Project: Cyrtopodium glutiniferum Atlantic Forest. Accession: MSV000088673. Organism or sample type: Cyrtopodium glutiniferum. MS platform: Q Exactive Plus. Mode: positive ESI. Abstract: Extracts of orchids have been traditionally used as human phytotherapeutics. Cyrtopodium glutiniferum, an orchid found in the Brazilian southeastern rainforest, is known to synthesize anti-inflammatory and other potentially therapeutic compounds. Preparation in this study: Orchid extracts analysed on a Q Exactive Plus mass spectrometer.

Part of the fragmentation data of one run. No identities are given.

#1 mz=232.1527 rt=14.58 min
          MZ         Int.
-------------------------
    144.0812        0.459
    145.0846        1.000
    146.0883        0.051
    215.0826        0.063
    215.1263        0.051
    232.1525        0.071

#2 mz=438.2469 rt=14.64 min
          MZ         Int.
-------------------------
     93.0702        0.009
     95.0858        0.009
    105.0698        0.008
    107.0493        0.007
    128.0317        0.014
    159.1177        0.007
    210.7643        0.007
    235.1700        0.048
    280.1515        0.007
    333.2045        0.193
    334.2057        0.031
    351.2143        0.071
    352.2144        0.010
    376.2475        0.113
    377.2486        0.027
    420.2339        0.083
    421.2369        0.013
    438.2426        1.000

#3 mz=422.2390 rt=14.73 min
          MZ         Int.
-------------------------
     69.0342        0.482
     81.0702        0.458
     91.0552        0.396
     97.0652        0.447
    143.0930        0.459
    203.0531        1.000
    242.0744        0.458
    243.1038        0.710
    259.1202        0.709
    263.0294        0.475
    313.9196        0.531
    333.2037        0.846
    351.2153        0.950

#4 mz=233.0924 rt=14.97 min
          MZ         Int.
-------------------------
     73.0292        0.151
     81.0343        0.332
     91.0550        0.177
    105.0703        0.119
    108.0450        0.074
    110.0605        0.123
    126.0554        0.156
    138.0551        0.150
    160.0758        0.150
    173.0716        0.267
    185.0714        0.171
    187.0872        0.184
    188.0710        0.179
    188.0916        0.113
    215.0820        0.607
    216.0658        0.243
    216.0859        0.124
    233.0956        1.000

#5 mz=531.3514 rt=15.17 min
          MZ         Int.
-------------------------
     71.9405        0.023
     73.0292        0.041
    108.9665        0.019
    111.0454        0.021
    132.1708        0.020
    198.0002        0.022
    203.1814        0.022
    219.8908        0.023
    287.8755        0.025
    531.3510        1.000

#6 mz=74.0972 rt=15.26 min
          MZ         Int.
-------------------------
     56.0504        0.124
     57.0344        0.028
     57.0456        0.010
     57.0537        0.011
     58.0296        0.019
     74.0973        1.000

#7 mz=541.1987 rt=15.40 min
          MZ         Int.
-------------------------
    171.0566        0.032
    283.1080        0.045
    301.1201        1.000
    302.1235        0.112
    541.1985        0.344

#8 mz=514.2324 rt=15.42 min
          MZ         Int.
-------------------------
    353.2279        0.026
    391.9657        0.015
    431.6875        0.015
    496.2167        0.027
    514.2275        1.000

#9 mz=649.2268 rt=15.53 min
          MZ         Int.
-------------------------
    104.1357        0.018
    133.9911        0.020
    180.8084        0.020
    201.8957        0.019
    220.8620        0.021
    231.0088        0.021
    299.0921        0.020
    380.1248        0.029
    410.1360        0.127
    450.3333        0.021
    485.5085        0.021
    649.2268        1.000

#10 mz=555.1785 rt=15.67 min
          MZ         Int.
-------------------------
     63.9195        0.027
    121.9258        0.036
    348.8410        0.032
    380.2396        0.041
    394.2561        0.046
    425.1137        0.140
    555.1771        1.000

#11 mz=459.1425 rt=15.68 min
          MZ         Int.
-------------------------
     78.0645        0.013
     81.0703        0.017
     86.0971        0.016
     95.0862        0.024
    112.0773        0.015
    123.0421        0.022
    130.0654        0.017
    135.1168        0.017
    137.0605        0.027
    459.1429        1.000

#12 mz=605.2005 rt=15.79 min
          MZ         Int.
-------------------------
    219.0620        0.077
    410.1327        0.111
    605.1996        1.000

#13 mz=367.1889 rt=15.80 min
          MZ         Int.
-------------------------
     59.0500        0.114
     87.0449        0.036
     95.0865        0.034
    101.0603        0.193
    195.0995        0.169
    349.1997        1.000
    350.2018        0.170

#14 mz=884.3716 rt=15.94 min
          MZ         Int.
-------------------------
    117.0698        0.077
    137.0601        0.182
    165.0557        0.061
    167.0709        0.620
    168.0748        0.055
    173.0600        0.210
    181.0501        0.679
    182.0537        0.060
    191.0699        0.066
    205.0863        0.093
    225.0760        0.065
    233.0835        0.056
    386.1332        0.065
    387.1441        0.100
    629.3900        0.061
    641.2238        1.000
    642.2267        0.547
    704.3086        0.055

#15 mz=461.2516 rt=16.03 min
          MZ         Int.
-------------------------
     68.0463        0.008
     79.0549        0.010
     81.0704        0.008
    165.0918        0.010
    256.9051        0.010
    271.0854        0.010
    297.0961        0.016
    452.7835        0.011
    461.2510        1.000

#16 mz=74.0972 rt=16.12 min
          MZ         Int.
-------------------------
     56.0504        0.139
     57.0344        0.032
     57.0456        0.005
     57.0537        0.005
     58.0296        0.015
     74.0973        1.000

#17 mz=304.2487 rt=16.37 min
          MZ         Int.
-------------------------
     79.0550        0.409
     81.0706        0.394
     83.0498        0.307
     90.9773        0.317
     93.0702        1.000
     95.0862        0.654
    105.0706        0.381
    107.0499        0.717
    107.0861        0.427
    109.1015        0.316
    121.1020        0.459
    123.0811        0.349
    133.1024        0.419
    161.0964        0.337
    191.1442        0.318
    241.1799        0.523
    273.0758        0.434
    287.1653        0.338

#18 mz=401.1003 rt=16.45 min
          MZ         Int.
-------------------------
     60.0453        0.028
     69.0706        0.024
     70.0658        0.026
     73.0292        0.046
     90.0554        0.022
    106.0504        0.057
    121.1015        0.024
    202.7809        0.021
    246.8388        0.026
    383.2627        0.039
    401.1016        1.000

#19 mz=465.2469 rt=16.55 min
          MZ         Int.
-------------------------
     64.0617        0.017
     69.9460        0.017
     81.0708        0.023
     85.9827        0.020
    105.0865        0.020
    107.0502        0.021
    134.9962        0.019
    167.0706        0.026
    187.8451        0.021
    200.9062        0.023
    245.0643        0.483
    246.0673        0.048
    335.2641        0.022
    339.8985        0.021
    382.1078        0.020
    393.0050        0.021
    465.2516        1.000

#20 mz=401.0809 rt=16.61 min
          MZ         Int.
-------------------------
     60.0452        0.044
    106.0505        0.088
    212.0836        0.031
    240.0788        0.330
    241.0813        0.067
    258.0591        0.038
    270.0592        0.033
    271.0429        1.000
    272.0466        0.200
    286.0543        0.103
    298.0539        0.049
    313.0397        0.083
    314.0435        0.032
    344.0598        0.324
    345.0625        0.100
    355.0770        0.047
    401.0815        0.981

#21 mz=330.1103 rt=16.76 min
          MZ         Int.
-------------------------
     98.9849        0.326
    165.0702        0.199
    183.0810        0.218
    193.0652        0.157
    211.0760        0.355
    239.0708        0.177
    241.0499        0.156
    256.0733        0.220
    257.0450        0.119
    268.0377        0.148
    272.0686        0.352
    283.0607        0.266
    284.0681        0.338
    287.0918        0.138
    299.0922        0.864
    315.0872        0.443
    316.0911        0.140
    330.1107        1.000

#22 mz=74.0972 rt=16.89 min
          MZ         Int.
-------------------------
     56.0504        0.129
     57.0345        0.032
     57.0456        0.010
     58.0296        0.018
     58.0660        0.005
     74.0973        1.000

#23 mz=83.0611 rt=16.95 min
          MZ         Int.
-------------------------
     54.0387        0.015
     55.0551        0.081
     56.0504        0.158
     83.0612        1.000

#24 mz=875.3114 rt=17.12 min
          MZ         Int.
-------------------------
    175.0370        0.613
    176.0420        0.068
    387.4140        0.023
    440.1463        0.037
    453.1541        0.038
    493.1476        0.018
    543.4313        0.021
    622.1073        0.021
    714.1926        0.019
    875.3129        1.000

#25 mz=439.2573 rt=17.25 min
          MZ         Int.
-------------------------
     50.9317        0.011
     95.0865        0.025
     97.0278        0.015
    157.0656        0.100
    330.1718        0.020
    347.1948        0.157
    380.2213        0.095
    381.2211        0.023
    395.2147        0.065
    396.2177        0.019
    410.2355        0.037
    439.2596        1.000

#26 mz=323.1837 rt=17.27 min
          MZ         Int.
-------------------------
     81.0707        0.027
     90.0557        0.026
     93.0708        0.018
     95.0861        0.016
    107.0864        0.017
    123.0810        0.014
    136.0756        0.012
    137.0603        0.026
    170.1462        0.011
    276.0768        0.015
    305.1761        0.026
    309.0756        0.020
    323.1847        1.000

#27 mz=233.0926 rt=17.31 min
          MZ         Int.
-------------------------
     73.0292        0.176
     80.0503        0.057
     81.0343        0.290
     91.0547        0.052
    108.0449        0.122
    119.0606        0.056
    126.0555        0.157
    138.0551        0.115
    160.0760        0.066
    173.0715        0.195
    185.0713        0.130
    187.0873        0.177
    188.0711        0.203
    188.0910        0.060
    215.0831        0.518
    216.0665        0.177
    216.0845        0.071
    233.0952        1.000

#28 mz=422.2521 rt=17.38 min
          MZ         Int.
-------------------------
     69.0710        0.034
     82.9454        0.026
     84.0451        0.033
    102.0547        0.028
    107.0491        0.027
    273.1399        0.055
    274.0863        0.031
    301.1357        0.038
    317.2102        0.145
    351.2151        0.039
    353.6635        0.033
    378.2273        0.032
    404.2407        0.051
    422.2507        1.000

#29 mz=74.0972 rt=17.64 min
          MZ         Int.
-------------------------
     56.0504        0.137
     57.0344        0.032
     57.0537        0.006
     58.0297        0.019
     74.0973        1.000

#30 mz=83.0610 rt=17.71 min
          MZ         Int.
-------------------------
     55.0550        0.103
     56.0504        0.192
     83.0611        1.000

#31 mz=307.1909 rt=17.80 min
          MZ         Int.
-------------------------
     57.0343        0.112
     67.0552        0.144
     81.0343        0.319
     91.0548        0.149
     93.0709        0.137
     95.0498        0.210
     95.0862        0.112
    107.0498        1.000
    113.0604        0.185
    121.0653        0.256
    165.0916        0.421
    191.1068        0.115
    220.1779        0.148
    233.1542        0.179
    235.1336        0.562
    289.1805        0.552
    290.1844        0.142
    307.1895        0.563

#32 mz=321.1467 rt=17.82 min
          MZ         Int.
-------------------------
     60.9456        0.015
     67.0549        0.017
     82.9454        0.017
     93.0704        0.034
     95.0866        0.018
    109.1015        0.018
    160.1111        0.018
    205.1240        0.016
    227.8434        0.021
    321.1458        1.000

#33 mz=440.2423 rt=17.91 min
          MZ         Int.
-------------------------
    115.8976        0.025
    205.0750        0.110
    216.0760        0.041
    223.0860        0.027
    298.6893        0.025
    343.8047        0.026
    366.2291        0.029
    372.1884        0.024
    378.2301        0.035
    382.2910        0.023
    422.2290        0.125
    423.2332        0.047
    440.2411        1.000

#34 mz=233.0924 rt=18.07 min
          MZ         Int.
-------------------------
     73.0293        0.209
     81.0344        0.329
    105.0701        0.121
    110.0606        0.063
    119.0607        0.113
    126.0553        0.145
    138.0552        0.146
    159.0801        0.047
    160.0755        0.116
    173.0714        0.156
    185.0708        0.124
    187.0871        0.183
    188.0715        0.157
    188.0916        0.107
    215.0822        0.658
    216.0659        0.198
    216.0850        0.096
    233.0949        1.000

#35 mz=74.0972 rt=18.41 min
          MZ         Int.
-------------------------
     56.0504        0.130
     57.0344        0.026
     57.0456        0.006
     58.0296        0.015
     74.0973        1.000

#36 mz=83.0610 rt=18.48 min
          MZ         Int.
-------------------------
     55.0551        0.108
     56.0504        0.195
     83.0611        1.000

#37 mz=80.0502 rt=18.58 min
          MZ         Int.
-------------------------
     51.0239        0.019
     53.0031        0.011
     53.0395        0.357
     54.0348        0.102
     80.0503        1.000

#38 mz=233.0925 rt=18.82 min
          MZ         Int.
-------------------------
     73.0291        0.155
     80.0503        0.050
     81.0343        0.254
     95.0135        0.056
    108.0452        0.057
    110.0604        0.046
    120.0445        0.044
    126.0552        0.165
    138.0550        0.067
    160.0762        0.104
    173.0714        0.176
    187.0873        0.217
    188.0712        0.160
    188.0912        0.115
    215.0822        0.601
    216.0667        0.195
    216.0851        0.044
    233.0953        1.000

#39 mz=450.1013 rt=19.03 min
          MZ         Int.
-------------------------
    226.0182        0.201
    254.0577        0.034
    269.0817        1.000
    270.0841        0.166
    450.1014        0.339

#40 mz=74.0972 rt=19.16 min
          MZ         Int.
-------------------------
     56.0504        0.124
     57.0345        0.031
     57.0456        0.005
     58.0296        0.013
     74.0973        1.000

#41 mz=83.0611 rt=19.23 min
          MZ         Int.
-------------------------
     55.0551        0.105
     56.0504        0.187
     83.0612        1.000

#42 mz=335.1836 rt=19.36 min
          MZ         Int.
-------------------------
    335.1831        1.000
    335.2206        0.377

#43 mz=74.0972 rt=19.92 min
          MZ         Int.
-------------------------
     56.0504        0.138
     57.0344        0.028
     57.0456        0.005
     57.0538        0.006
     58.0297        0.019
     74.0972        1.000

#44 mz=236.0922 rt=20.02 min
          MZ         Int.
-------------------------
     67.0550        0.088
     81.0342        0.120
     81.0704        0.273
     93.0704        0.107
     95.0498        0.101
     95.0860        0.313
    107.0863        0.103
    108.0451        0.093
    117.0703        0.375
    123.0813        0.091
    149.0598        0.113
    159.0921        0.139
    176.0708        0.095
    177.0551        0.247
    194.0818        0.352
    218.0813        0.269
    219.1130        0.312
    236.0913        1.000

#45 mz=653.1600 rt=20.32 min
          MZ         Int.
-------------------------
    253.0865        0.065
    270.0581        0.022
    310.0549        0.045
    312.0685        0.128
    502.1254        0.026
    507.1180        0.020
    518.1020        0.020
    519.1106        0.044
    535.1041        0.102
    536.1159        0.076
    550.1364        0.057
    551.1434        0.104
    552.1453        0.023
    578.1481        0.101
    579.1513        0.057
    622.1436        0.238
    623.1450        0.106
    653.1605        1.000

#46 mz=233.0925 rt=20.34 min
          MZ         Int.
-------------------------
     73.0292        0.182
     80.0502        0.077
     81.0342        0.310
     91.0550        0.076
    108.0449        0.076
    122.0605        0.070
    126.0554        0.206
    138.0553        0.161
    160.0760        0.143
    173.0715        0.176
    185.0714        0.074
    187.0871        0.339
    188.0712        0.258
    206.0821        0.078
    215.0822        0.726
    216.0660        0.258
    216.0860        0.152
    233.0956        1.000

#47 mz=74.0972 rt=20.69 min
          MZ         Int.
-------------------------
     56.0504        0.111
     57.0344        0.033
     58.0297        0.020
     74.0973        1.000

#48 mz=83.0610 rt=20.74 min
          MZ         Int.
-------------------------
     55.0550        0.094
     56.0505        0.161
     56.0527        0.021
     79.8710        0.021
     83.0612        1.000

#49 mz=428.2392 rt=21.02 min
          MZ         Int.
-------------------------
     62.9826        0.226
     81.0708        0.011
    106.0499        0.015
    187.9909        0.011
    189.8896        0.013
    298.1403        0.013
    325.0398        0.011
    366.2652        0.013
    380.2184        0.297
    381.2243        0.068
    398.2296        0.328
    399.2332        0.081
    428.2403        1.000

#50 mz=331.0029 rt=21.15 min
          MZ         Int.
-------------------------
     98.9849        1.000
    116.9952        0.042
    174.9926        0.060
    176.9894        0.115
    252.9978        0.063
    254.9944        0.033

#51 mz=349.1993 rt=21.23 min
          MZ         Int.
-------------------------
     81.0706        0.053
     89.0603        0.103
     90.0555        0.069
     91.0547        0.060
    107.0860        0.047
    128.1271        0.045
    349.2032        1.000

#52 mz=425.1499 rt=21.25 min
          MZ         Int.
-------------------------
     59.0499        0.022
     62.9826        0.017
     75.9594        0.014
    151.0388        0.016
    275.9853        0.018
    357.2041        0.147
    358.2049        0.017
    425.1501        1.000

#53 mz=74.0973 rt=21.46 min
          MZ         Int.
-------------------------
     56.0504        0.110
     57.0344        0.026
     57.0455        0.005
     58.0297        0.020
     74.0973        1.000

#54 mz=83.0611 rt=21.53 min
          MZ         Int.
-------------------------
     55.0550        0.052
     56.0503        0.255
     56.0527        0.033
     62.9061        0.042
     83.0612        1.000

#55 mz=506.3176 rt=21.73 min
          MZ         Int.
-------------------------
     95.0860        0.006
     97.8718        0.008
    115.9237        0.006
    124.0592        0.007
    162.1272        0.008
    221.1615        0.007
    287.1319        0.008
    302.1539        0.071
    368.0583        0.007
    407.2141        0.061
    408.2165        0.012
    451.2747        0.117
    452.2783        0.052
    462.2527        0.061
    463.2614        0.031
    476.2726        0.015
    478.2840        0.009
    506.3181        1.000

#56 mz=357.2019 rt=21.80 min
          MZ         Int.
-------------------------
     55.0552        0.041
     89.0608        0.051
     95.0861        0.074
    106.0342        0.046
    109.0651        0.061
    121.1012        0.049
    181.0277        0.051
    300.3493        0.052
    357.1975        1.000

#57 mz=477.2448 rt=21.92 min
          MZ         Int.
-------------------------
     62.9825        0.057
    104.9929        0.386
    116.9928        0.021
    135.0036        0.045
    165.0141        0.044
    315.1916        0.053
    459.2329        0.015
    477.2446        1.000

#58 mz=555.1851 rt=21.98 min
          MZ         Int.
-------------------------
     76.9984        0.045
     89.0604        0.216
    137.9016        0.050
    545.8722        0.056
    555.1870        1.000

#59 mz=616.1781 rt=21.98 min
          MZ         Int.
-------------------------
    483.1281        0.029
    497.1437        0.106
    498.1517        0.581
    499.1542        0.225
    557.1650        0.757
    558.1684        0.277
    616.1785        1.000

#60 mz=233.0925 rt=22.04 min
          MZ         Int.
-------------------------
     73.0292        0.127
     80.0502        0.073
     81.0342        0.209
     91.0550        0.258
     95.0133        0.068
     96.9224        0.067
    110.0608        0.071
    117.0705        0.435
    126.0554        0.172
    138.0553        0.164
    173.0712        0.135
    187.0873        0.206
    188.0713        0.158
    188.0917        0.061
    215.0825        0.626
    216.0658        0.180
    216.0856        0.165
    233.0963        1.000
